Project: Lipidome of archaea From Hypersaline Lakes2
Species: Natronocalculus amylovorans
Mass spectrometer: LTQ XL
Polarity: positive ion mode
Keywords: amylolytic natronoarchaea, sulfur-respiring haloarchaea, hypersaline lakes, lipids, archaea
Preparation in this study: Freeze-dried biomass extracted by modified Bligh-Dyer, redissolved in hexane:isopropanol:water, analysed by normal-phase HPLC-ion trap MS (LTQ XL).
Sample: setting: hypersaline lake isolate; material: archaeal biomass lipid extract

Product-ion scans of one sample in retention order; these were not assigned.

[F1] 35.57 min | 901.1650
230.902 [28]
249.008 [210]
733.316 [29]
869.268 [459]
870.193 [57]
883.185 [1000]
884.270 [153]

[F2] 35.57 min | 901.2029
248.930 [201]
733.363 [32]
869.229 [469]
883.172 [1000]

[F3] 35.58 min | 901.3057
230.875 [21]
248.865 [229]
733.281 [22]
869.205 [426]
870.226 [122]
883.189 [1000]
884.175 [280]

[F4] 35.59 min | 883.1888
216.877 [67]
230.883 [181]
248.880 [1000]
319.246 [106]
337.220 [314]
338.208 [55]
339.188 [25]
355.302 [23]
357.079 [122]
435.250 [57]
449.323 [64]
529.118 [765]
529.984 [131]
571.050 [25]
585.127 [465]
586.183 [82]
603.102 [153]
604.224 [25]
653.304 [49]

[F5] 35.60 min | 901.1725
230.962 [21]
248.901 [183]
733.287 [22]
869.325 [448]
883.220 [1000]

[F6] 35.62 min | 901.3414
230.980 [25]
248.900 [234]
733.431 [32]
869.256 [450]
870.348 [133]
883.209 [1000]
884.168 [323]

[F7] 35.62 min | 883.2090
216.801 [44]
230.978 [156]
248.878 [1000]
319.287 [58]
337.220 [346]
338.304 [56]
339.272 [27]
354.822 [33]
357.221 [54]
435.192 [65]
449.192 [79]
528.972 [758]
530.061 [134]
570.951 [51]
584.996 [629]
586.197 [59]
603.099 [164]
604.162 [31]
653.210 [36]

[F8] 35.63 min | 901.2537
230.897 [21]
248.913 [186]
733.229 [30]
869.141 [458]
883.141 [1000]

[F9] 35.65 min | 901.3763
230.853 [23]
248.906 [243]
733.197 [27]
869.132 [430]
870.342 [146]
883.118 [1000]
884.186 [327]

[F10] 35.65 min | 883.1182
193.228 [25]
217.007 [44]
230.856 [147]
248.923 [1000]
319.183 [53]
337.124 [293]
338.210 [40]
339.184 [33]
354.969 [31]
357.104 [79]
435.125 [49]
449.168 [47]
491.166 [46]
528.996 [697]
530.105 [114]
571.243 [37]
584.995 [453]
586.206 [67]
603.126 [180]
653.085 [58]

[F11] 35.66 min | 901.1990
230.907 [28]
248.924 [209]
733.275 [33]
869.268 [440]
870.249 [57]
883.200 [1000]
884.241 [172]

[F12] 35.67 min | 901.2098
230.969 [21]
248.911 [160]
733.099 [35]
869.239 [451]
883.233 [1000]

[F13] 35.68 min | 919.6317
270.841 [120]
457.220 [22]
604.024 [32]
643.060 [63]
673.621 [77]
724.687 [26]
751.426 [44]
753.314 [126]
772.337 [22]
809.650 [24]
874.617 [22]
882.254 [56]
888.275 [25]
889.362 [107]
899.077 [26]
900.597 [185]
901.267 [1000]
902.292 [266]
903.393 [98]
917.342 [30]

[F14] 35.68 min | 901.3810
230.882 [32]
248.864 [244]
733.317 [30]
869.300 [419]
870.227 [153]
883.212 [1000]
884.142 [351]

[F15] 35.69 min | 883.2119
193.051 [25]
216.920 [54]
230.896 [189]
248.951 [1000]
249.958 [35]
319.213 [65]
337.273 [323]
339.102 [28]
355.027 [24]
357.297 [72]
435.009 [49]
436.174 [37]
449.046 [80]
491.192 [29]
529.052 [758]
530.067 [135]
571.057 [50]
585.055 [480]
586.095 [102]
603.139 [246]
604.155 [26]
634.814 [24]
653.148 [50]

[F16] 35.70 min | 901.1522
230.870 [28]
248.879 [244]
733.243 [35]
869.228 [403]
870.307 [71]
883.156 [1000]
884.295 [159]

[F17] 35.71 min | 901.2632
248.881 [199]
733.389 [32]
869.149 [405]
883.149 [1000]

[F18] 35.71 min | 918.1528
248.725 [194]
270.831 [496]
441.849 [158]
567.275 [199]
593.435 [317]
619.309 [260]
638.215 [246]
638.827 [161]
643.108 [473]
644.129 [219]
668.323 [174]
671.515 [202]
672.524 [327]
751.281 [781]
752.632 [715]
772.812 [320]
807.660 [239]
826.191 [183]
857.608 [170]
874.528 [168]
882.040 [484]
883.436 [157]
887.070 [349]
898.360 [838]
899.346 [279]
900.552 [589]
901.313 [1000]
916.333 [383]

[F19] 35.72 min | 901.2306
230.984 [20]
248.868 [205]
733.348 [24]
869.216 [399]
870.282 [121]
883.261 [1000]
884.331 [262]

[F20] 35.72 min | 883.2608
179.164 [24]
210.907 [30]
216.956 [47]
230.815 [186]
248.827 [1000]
249.924 [20]
319.194 [56]
337.216 [462]
339.263 [28]
354.842 [24]
357.204 [97]
434.995 [90]
449.178 [126]
529.096 [740]
530.168 [110]
571.109 [57]
585.014 [515]
586.060 [109]
603.103 [239]
604.044 [42]
653.143 [30]

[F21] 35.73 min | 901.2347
230.948 [28]
248.889 [171]
733.318 [33]
869.218 [432]
883.110 [1000]

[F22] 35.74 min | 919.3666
270.893 [47]
672.800 [21]
751.463 [20]
753.556 [44]
807.296 [21]
887.339 [24]
889.314 [37]
901.104 [1000]
902.198 [49]

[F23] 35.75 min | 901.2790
231.021 [23]
248.907 [230]
733.259 [23]
869.211 [413]
870.261 [121]
883.141 [1000]
884.200 [254]

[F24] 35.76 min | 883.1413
193.030 [22]
216.879 [65]
230.914 [172]
248.866 [1000]
319.210 [50]
337.187 [377]
338.291 [50]
357.114 [98]
435.196 [69]
449.191 [90]
491.122 [27]
529.106 [816]
530.055 [105]
571.110 [31]
585.113 [526]
586.245 [59]
603.070 [213]
604.165 [37]
653.124 [54]

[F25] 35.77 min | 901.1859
230.807 [23]
249.004 [207]
733.250 [42]
868.543 [27]
869.151 [417]
883.095 [1000]

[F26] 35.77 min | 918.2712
270.900 [659]
288.973 [198]
317.964 [79]
453.195 [176]
457.051 [173]
537.327 [80]
597.716 [78]
598.948 [77]
621.452 [94]
642.957 [84]
671.530 [412]
672.280 [235]
733.476 [75]
751.415 [980]
752.730 [54]
807.467 [377]
808.432 [297]
831.484 [70]
881.330 [241]
883.454 [101]
887.386 [464]
888.616 [167]
898.322 [449]
899.065 [215]
900.147 [183]
901.152 [1000]
902.305 [228]
916.500 [125]

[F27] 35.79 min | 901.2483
230.988 [24]
248.929 [223]
733.363 [27]
869.156 [435]
870.322 [109]
883.192 [1000]
884.176 [247]

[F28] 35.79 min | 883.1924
197.116 [21]
210.967 [21]
216.793 [61]
231.001 [126]
248.992 [1000]
249.960 [27]
319.325 [78]
337.148 [302]
338.144 [35]
339.217 [36]
354.655 [27]
357.219 [93]
435.196 [47]
449.144 [57]
491.110 [29]
528.996 [749]
530.001 [74]
571.137 [26]
585.081 [442]
586.039 [60]
602.997 [230]
635.074 [22]
653.102 [59]
851.316 [21]

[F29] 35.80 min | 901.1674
248.833 [198]
733.324 [32]
869.239 [437]
881.158 [28]
883.218 [1000]

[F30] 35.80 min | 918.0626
270.971 [910]
288.799 [160]
362.759 [114]
449.138 [75]
453.282 [306]
457.336 [117]
533.488 [88]
641.160 [97]
643.240 [501]
671.313 [291]
672.751 [185]
694.276 [82]
733.110 [74]
751.315 [600]
752.196 [63]
781.859 [64]
804.344 [71]
807.296 [458]
825.402 [99]
846.678 [123]
850.440 [143]
882.091 [76]
887.214 [1000]
888.308 [167]
898.230 [296]
899.337 [466]
901.148 [559]
902.472 [94]

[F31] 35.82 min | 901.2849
248.954 [214]
733.266 [28]
869.193 [404]
870.356 [121]
883.168 [1000]
884.272 [259]

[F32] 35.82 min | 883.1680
216.884 [45]
230.916 [159]
248.909 [1000]
319.178 [85]
337.211 [308]
338.108 [39]
339.330 [37]
357.299 [44]
435.234 [45]
449.181 [83]
529.032 [641]
530.147 [63]
571.054 [30]
585.091 [511]
586.226 [65]
603.083 [176]
604.005 [26]
653.121 [49]

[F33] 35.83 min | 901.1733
248.951 [192]
733.253 [33]
868.518 [33]
869.203 [404]
881.169 [42]
883.154 [1000]
884.163 [30]

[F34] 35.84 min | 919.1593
270.903 [130]
641.202 [28]
643.265 [53]
644.261 [30]
671.373 [112]
672.479 [29]
673.400 [23]
735.455 [31]
751.358 [60]
752.484 [35]
807.324 [36]
808.465 [37]
809.408 [27]
887.328 [80]
888.330 [34]
899.566 [23]
901.078 [1000]
902.274 [61]
903.206 [34]

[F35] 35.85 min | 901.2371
230.924 [24]
248.919 [232]
733.280 [33]
869.191 [444]
870.240 [120]
881.250 [23]
883.118 [1000]
884.192 [302]

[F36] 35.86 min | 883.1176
193.170 [24]
210.998 [28]
216.915 [52]
230.942 [153]
248.943 [1000]
319.316 [70]
337.160 [346]
338.152 [71]
357.202 [83]
435.243 [63]
449.140 [84]
450.131 [35]
529.071 [758]
530.110 [88]
571.257 [28]
585.069 [513]
586.124 [80]
603.025 [223]
604.182 [73]
653.246 [27]
851.190 [36]

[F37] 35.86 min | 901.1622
248.973 [193]
733.361 [39]
869.250 [423]
881.169 [46]
883.172 [1000]
884.241 [22]

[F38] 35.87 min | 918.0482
270.937 [1000]
272.107 [45]
453.101 [123]
457.157 [130]
621.227 [219]
625.452 [69]
643.160 [441]
650.635 [61]
668.780 [65]
671.464 [540]
672.249 [66]
751.360 [595]
752.291 [298]
793.018 [85]
807.248 [221]
808.344 [147]
825.177 [56]
839.303 [95]
859.542 [80]
880.455 [194]
883.138 [119]
887.385 [776]
888.537 [55]
897.999 [102]
899.013 [177]
900.207 [117]
901.306 [648]
902.133 [128]

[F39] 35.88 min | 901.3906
230.913 [25]
248.861 [231]
733.300 [25]
869.284 [456]
870.258 [142]
881.166 [24]
883.243 [1000]
884.241 [285]

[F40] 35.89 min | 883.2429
216.901 [40]
230.926 [170]
248.922 [1000]
319.283 [76]
337.237 [423]
338.175 [59]
357.130 [60]
435.237 [42]
449.123 [109]
491.082 [24]
529.081 [781]
530.102 [117]
571.067 [64]
585.016 [557]
586.117 [121]
603.041 [233]
604.047 [38]
653.242 [48]

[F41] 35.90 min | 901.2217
230.916 [25]
248.887 [246]
733.348 [39]
869.164 [449]
870.286 [100]
881.261 [32]
883.155 [1000]
884.251 [211]

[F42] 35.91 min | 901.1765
230.872 [22]
248.834 [198]
733.336 [36]
867.222 [22]
869.188 [433]
881.123 [48]
883.186 [1000]
884.210 [25]

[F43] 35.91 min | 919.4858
270.943 [416]
288.878 [49]
362.932 [64]
453.307 [31]
455.199 [35]
457.265 [66]
641.017 [112]
642.282 [50]
642.994 [217]
644.207 [23]
671.298 [105]
672.291 [45]
673.465 [96]
751.350 [137]
752.307 [73]
753.458 [190]
807.337 [60]
808.314 [46]
809.545 [144]
887.211 [282]
888.275 [69]
889.395 [163]
901.144 [1000]
902.206 [89]
903.324 [52]

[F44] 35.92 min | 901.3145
230.875 [30]
248.856 [221]
733.287 [26]
869.175 [418]
870.273 [145]
881.218 [27]
883.197 [1000]
884.215 [311]

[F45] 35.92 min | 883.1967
216.998 [69]
231.015 [172]
248.895 [1000]
249.812 [22]
319.128 [74]
337.127 [368]
338.221 [38]
339.251 [44]
357.336 [44]
435.132 [71]
449.195 [57]
491.120 [42]
529.025 [757]
530.218 [113]
571.155 [50]
585.091 [635]
586.096 [74]
603.018 [221]
604.173 [51]
653.335 [73]

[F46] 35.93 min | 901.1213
248.974 [210]
733.249 [34]
867.202 [23]
869.149 [451]
870.294 [81]
881.247 [54]
883.094 [1000]
884.300 [182]

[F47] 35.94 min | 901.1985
230.928 [29]
248.859 [224]
733.238 [34]
867.254 [33]
868.460 [27]
869.166 [442]
881.182 [52]
882.627 [140]
883.237 [1000]
884.178 [37]

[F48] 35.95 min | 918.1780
256.864 [31]
270.928 [729]
288.909 [88]
362.848 [87]
453.104 [119]
457.100 [243]
621.157 [41]
622.107 [29]
637.950 [29]
640.951 [342]
643.228 [708]
650.495 [42]
671.346 [524]
672.482 [220]
733.382 [72]
751.340 [768]
752.358 [251]
807.383 [302]
808.404 [201]
857.774 [34]
866.202 [38]
887.360 [1000]
888.185 [241]
898.524 [46]
899.462 [69]
900.432 [74]
901.384 [575]
902.400 [129]

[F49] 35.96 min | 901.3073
230.912 [28]
248.891 [235]
733.345 [22]
869.266 [443]
870.242 [110]
881.153 [36]
883.236 [1000]
884.201 [268]

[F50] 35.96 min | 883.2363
193.142 [30]
216.949 [76]
230.977 [131]
248.884 [1000]
277.347 [25]
319.205 [47]
337.127 [375]
338.187 [32]
339.233 [21]
354.910 [30]
357.184 [53]
435.282 [68]
448.734 [25]
449.371 [44]
491.074 [26]
529.013 [766]
530.066 [109]
571.117 [43]
585.048 [532]
586.192 [97]
603.075 [250]
604.116 [41]
635.316 [28]
653.170 [37]
851.254 [24]

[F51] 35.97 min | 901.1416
230.907 [31]
248.944 [194]
733.264 [29]
867.277 [26]
869.150 [395]
870.245 [73]
881.155 [54]
883.096 [1000]
884.237 [159]
